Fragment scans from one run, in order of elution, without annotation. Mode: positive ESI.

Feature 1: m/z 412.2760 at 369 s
strong (>30%): 357.2810
medium (5-30%): 358.2845 147.1212 149.1376 161.1366 215.1827 135.1213 395.2282 247.1721 175.1529

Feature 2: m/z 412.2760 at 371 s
strong (>30%): 357.2812
medium (5-30%): 355.2654 358.2847 135.1219 147.1210 161.1373 149.1372 107.0908 175.1526 247.1730

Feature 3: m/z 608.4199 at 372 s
strong (>30%): 357.2813 447.2440
medium (5-30%): 449.2570 358.2852 410.2600 429.2331 465.2531 448.2466 431.2488 410.7628

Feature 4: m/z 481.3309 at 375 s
strong (>30%): 481.3304
medium (5-30%): 306.2818 397.2731 307.2854
weak (<5%): 437.2624 313.2191 149.0999 341.2115 463.3170 450.2646

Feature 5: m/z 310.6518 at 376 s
strong (>30%): 266.0371 248.0270 238.0426
medium (5-30%): 220.0314 240.0575 222.0476 202.0213 230.0164 204.0372 186.0275

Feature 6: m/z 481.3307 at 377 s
strong (>30%): 481.3309
medium (5-30%): 306.2826 397.2722 184.0786
weak (<5%): 307.2856 149.1006 437.2664 147.1196 479.2748 450.2661

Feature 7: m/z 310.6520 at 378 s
strong (>30%): 266.0368 248.0269 238.0425 220.0322
medium (5-30%): 240.0581 222.0477 230.0148 202.0224 186.0269 204.0363

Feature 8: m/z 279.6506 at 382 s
strong (>30%): 184.0773 125.0050
medium (5-30%): 86.1026 240.1019 136.9361 181.0305 225.1372 93.0767 216.9851 105.0776

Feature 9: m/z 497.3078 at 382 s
strong (>30%): 497.3145
medium (5-30%): 461.2940 495.3091 461.8005 184.0798 131.0746 333.2436
weak (<5%): 201.0979 335.1983 479.3145

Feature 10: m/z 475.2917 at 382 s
strong (>30%): 475.2927 473.3258
medium (5-30%): 431.2528 439.2800 149.1001 449.2574 306.2804 184.0786 240.1014 413.2366

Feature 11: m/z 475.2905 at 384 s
strong (>30%): 337.2759 475.2927
medium (5-30%): 306.2808 338.2825 473.3239 123.1214 439.2814 449.2592 149.1004 189.1320

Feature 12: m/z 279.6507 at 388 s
strong (>30%): 184.0771 104.1121
medium (5-30%): 198.9717 125.0039 112.9961 136.9363 180.9614 131.0058 154.9455 162.9506

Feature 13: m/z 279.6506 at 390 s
strong (>30%): 184.0773 104.1119
medium (5-30%): 136.9365 125.0054 172.9553 112.9975 86.1018 198.9719 131.0066 210.9720

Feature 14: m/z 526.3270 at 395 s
strong (>30%): 526.3244
medium (5-30%): 490.3127 490.8177 165.0956 131.0742 491.3198 201.1021
weak (<5%): 230.1200 142.0316 259.1384

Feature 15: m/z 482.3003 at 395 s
strong (>30%): 482.2995
medium (5-30%): 446.2881 131.0760 446.7906 397.2769 189.1325 149.1006 308.2948 479.2704 447.2946

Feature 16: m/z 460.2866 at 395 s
strong (>30%): 460.2852 149.1014 424.2732 189.1311
medium (5-30%): 133.1061 424.7787 201.0987 145.1060 151.0781 161.1369

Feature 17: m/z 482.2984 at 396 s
strong (>30%): 482.2991
medium (5-30%): 308.2963 446.2906 446.7892 131.0754 309.3014 149.1008 479.2769 201.1010
weak (<5%): 447.2882

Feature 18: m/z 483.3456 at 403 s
strong (>30%): 483.3459
medium (5-30%): 481.3307
weak (<5%): 149.1015 446.2896 397.2736 313.2770 89.0662 107.0916 441.3374 308.2974

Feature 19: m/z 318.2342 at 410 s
strong (>30%): 95.0925 105.0760 128.9881 111.0865

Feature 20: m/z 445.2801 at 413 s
strong (>30%): 445.2806 149.0993 201.1009
medium (5-30%): 409.2670 189.1314 194.1112 159.1210 230.1197 409.7739 425.3399

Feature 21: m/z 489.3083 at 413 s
strong (>30%): 489.3046
medium (5-30%): 487.3775 122.0327 486.3660 419.1839
weak (<5%): 453.7936 117.0976 453.2941 233.1810 131.0901

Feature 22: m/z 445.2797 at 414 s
strong (>30%): 445.2783 149.0997
medium (5-30%): 409.2691 189.1302 201.1004 230.1219 409.7737 159.1211 425.3421 194.1116

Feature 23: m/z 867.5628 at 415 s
strong (>30%): 867.5648
weak (<5%): 795.5436 131.0752 796.5496 132.0788

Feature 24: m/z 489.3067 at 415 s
strong (>30%): 489.3052 487.3754
medium (5-30%): 419.1786
weak (<5%): 486.3625 122.0325 375.2007 194.1093 453.2931 437.1899 164.0408

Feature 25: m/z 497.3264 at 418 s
strong (>30%): 497.3257
medium (5-30%): 184.0760 495.3086
weak (<5%): 104.1125 258.1213 453.2985

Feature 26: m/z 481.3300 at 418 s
strong (>30%): 481.3307
medium (5-30%): 317.2481 184.0788
weak (<5%): 104.1124 187.0399 318.2514 165.0961 125.0053 478.7923 149.0965

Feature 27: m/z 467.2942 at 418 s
strong (>30%): 467.2929
medium (5-30%): 465.2990 149.1009 189.1322 292.3061
weak (<5%): 438.7949 213.1670 180.1084 293.3075 150.1022

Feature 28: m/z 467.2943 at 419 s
strong (>30%): 467.2935
medium (5-30%): 465.3018 149.0996 189.1291
weak (<5%): 223.1184 411.3277 133.1065 145.1078 165.0886 147.1215

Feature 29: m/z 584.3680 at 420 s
strong (>30%): 584.3661 548.3546
medium (5-30%): 548.8572 131.0748 549.3618
weak (<5%): 230.1207 103.0800 259.1422 549.8627 132.0781

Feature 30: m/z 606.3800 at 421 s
strong (>30%): 606.3802
medium (5-30%): 570.3685 131.0750 570.8688
weak (<5%): 571.3690 201.1014 259.1426 117.0956 136.9267 403.2332

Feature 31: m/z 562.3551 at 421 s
strong (>30%): 562.3542
medium (5-30%): 526.3423 526.8439 131.0747 527.3436
weak (<5%): 230.1207 201.1027 259.1437 103.0803 146.0631

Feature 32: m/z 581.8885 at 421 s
strong (>30%): 548.3564 131.0748 548.8586
medium (5-30%): 549.3554 103.0795 230.1206 201.0990 367.3400 175.1373 259.1402

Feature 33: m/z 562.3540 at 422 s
strong (>30%): 562.3533
medium (5-30%): 526.3432 526.8479 131.0755 527.3442
weak (<5%): 201.0993 230.1209 103.0810 132.0801 189.1166

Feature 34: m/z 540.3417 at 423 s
strong (>30%): 540.3395 504.3296
medium (5-30%): 504.8315 131.0749 505.3371 230.1193
weak (<5%): 201.0991 385.2230 117.0953 103.0812

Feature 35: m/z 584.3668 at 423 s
strong (>30%): 584.3671
medium (5-30%): 548.3574 548.8570 131.0754
weak (<5%): 549.3601 259.1420 230.1200 103.0794 133.0902 235.2065

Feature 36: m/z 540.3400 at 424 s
strong (>30%): 540.3394
medium (5-30%): 504.3285 131.0749 504.8310
weak (<5%): 505.3353 230.1207 201.1009 505.8362 259.1379 117.0958

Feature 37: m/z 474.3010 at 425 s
strong (>30%): 474.3009 438.2883
medium (5-30%): 438.7909 439.2968 201.1003 131.0743
weak (<5%): 165.0925 151.0783 230.1222 139.0292

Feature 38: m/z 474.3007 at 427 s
strong (>30%): 474.3005 438.2910
medium (5-30%): 438.7926 131.0755 439.2944 165.0929 230.1204
weak (<5%): 201.1011 174.0934 194.1084

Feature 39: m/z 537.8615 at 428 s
strong (>30%): 504.3330 511.3394 117.0948 504.8331 131.0758 535.3269 419.2208 103.0442 361.1840
medium (5-30%): 175.1352

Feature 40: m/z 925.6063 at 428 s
strong (>30%): 922.0095 925.6073
medium (5-30%): 923.0128
weak (<5%): 924.0122 131.0735 789.9982

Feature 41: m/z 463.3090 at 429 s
strong (>30%): 151.0804
medium (5-30%): 131.0753 461.2713 152.0823 191.1123 460.3383 327.1781 331.2168 415.2638 109.1085

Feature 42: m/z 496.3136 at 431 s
strong (>30%): 496.3151
weak (<5%): 460.3066 117.0960 431.2518 493.3116 467.8184 124.0457 467.3087 460.8100 175.1380

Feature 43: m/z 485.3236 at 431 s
strong (>30%): 483.3454 307.1598 482.3327 447.2595 289.1474 439.2123 341.3082 123.0506 389.2178 117.0962

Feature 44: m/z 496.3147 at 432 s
strong (>30%): 496.3143
weak (<5%): 155.0144 449.2555 467.3075 389.2189 467.8184 468.3183 447.2587 184.0778 255.1599

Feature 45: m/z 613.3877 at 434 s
strong (>30%): 613.3877
medium (5-30%): 577.3771 131.0751 577.8783 578.3774
weak (<5%): 230.1203 103.0811 117.0961 201.1000 189.1179

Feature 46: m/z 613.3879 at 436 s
strong (>30%): 613.3871
medium (5-30%): 577.3758 131.0753 577.8805 578.3798
weak (<5%): 117.0960 259.1448 175.1351 89.0651 201.0982

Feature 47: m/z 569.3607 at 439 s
strong (>30%): 569.3616
medium (5-30%): 533.3521
weak (<5%): 165.0953 533.8539 117.0948 131.0730 534.3524 175.1370 540.3593 419.2293

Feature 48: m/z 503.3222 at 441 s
strong (>30%): 503.3225 467.3115
medium (5-30%): 467.8132 468.3153 131.0753
weak (<5%): 501.3588 501.3190 194.1104 117.0952 389.2573

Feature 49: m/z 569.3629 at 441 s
strong (>30%): 569.3622
weak (<5%): 165.0956 533.3490 540.3597 117.0955 361.1852 540.8578 477.2702 103.0426 533.8517

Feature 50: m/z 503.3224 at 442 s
strong (>30%): 503.3217 467.3126 467.8146
medium (5-30%): 468.3160 131.0745
weak (<5%): 501.3536 230.1191 117.0967 500.3825 194.1108

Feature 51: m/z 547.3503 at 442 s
strong (>30%): 547.3480
weak (<5%): 518.3451 184.0777 487.2815 511.3382 433.2427 117.0967 175.1366 523.3373 518.8444

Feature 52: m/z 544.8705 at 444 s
strong (>30%): 433.2415 117.0975 511.3323 375.2036 518.3455 511.8390 523.3345 175.1351 487.2711 518.8533

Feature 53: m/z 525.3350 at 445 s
strong (>30%): 525.3360 184.0767
medium (5-30%): 104.1111
weak (<5%): 496.3335 389.2163 496.8358 341.3096 117.0959 175.1325 489.3223

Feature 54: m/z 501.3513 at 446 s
strong (>30%): 501.3574 467.3098
medium (5-30%): 467.8155 499.3762 499.3336
weak (<5%): 117.0964 230.1210 468.3163 175.1386 498.3587

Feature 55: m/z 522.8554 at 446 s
strong (>30%): 184.0776
medium (5-30%): 496.3332 104.1116 489.3324 341.3069 389.2177 117.0954 496.8329 447.2592 505.2974

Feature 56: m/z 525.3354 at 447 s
strong (>30%): 525.3353
medium (5-30%): 184.0773 496.3310
weak (<5%): 104.1130 496.8334 117.0972 505.2995 489.3268 447.2654 185.0799

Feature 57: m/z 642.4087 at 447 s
strong (>30%): 642.4087
medium (5-30%): 606.3956 469.3664 165.0955 131.0742 606.9014 470.3716
weak (<5%): 607.4059 259.1416 103.0794

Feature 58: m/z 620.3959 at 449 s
strong (>30%): 620.3951
medium (5-30%): 584.3862 131.0752 584.8847 585.3898 371.2145 353.2020
weak (<5%): 103.0800 117.0962 540.0074

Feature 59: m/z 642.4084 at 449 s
strong (>30%): 642.4087
medium (5-30%): 606.3964 165.0948 469.3673 131.0751 606.8967 470.3760
weak (<5%): 607.4052 117.0963 103.0790

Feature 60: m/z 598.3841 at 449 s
strong (>30%): 598.3822
medium (5-30%): 562.3712 562.8730 131.0749 279.2352
weak (<5%): 563.3749 189.1141 563.8774 261.2260 117.0962

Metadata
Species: Mus musculus
Acquired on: impact
Preparation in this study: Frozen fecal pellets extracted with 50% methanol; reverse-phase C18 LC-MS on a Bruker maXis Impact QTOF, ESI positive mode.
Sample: extract: 50% methanol; time: day 49 post-infection; latitude and longitude as deposited: 32.84 N, 117.26 W; infection phase: post; health: healthy; method: LC-MS C18 positive ESI, maXis Impact; material: feces; treatment: uninfected control
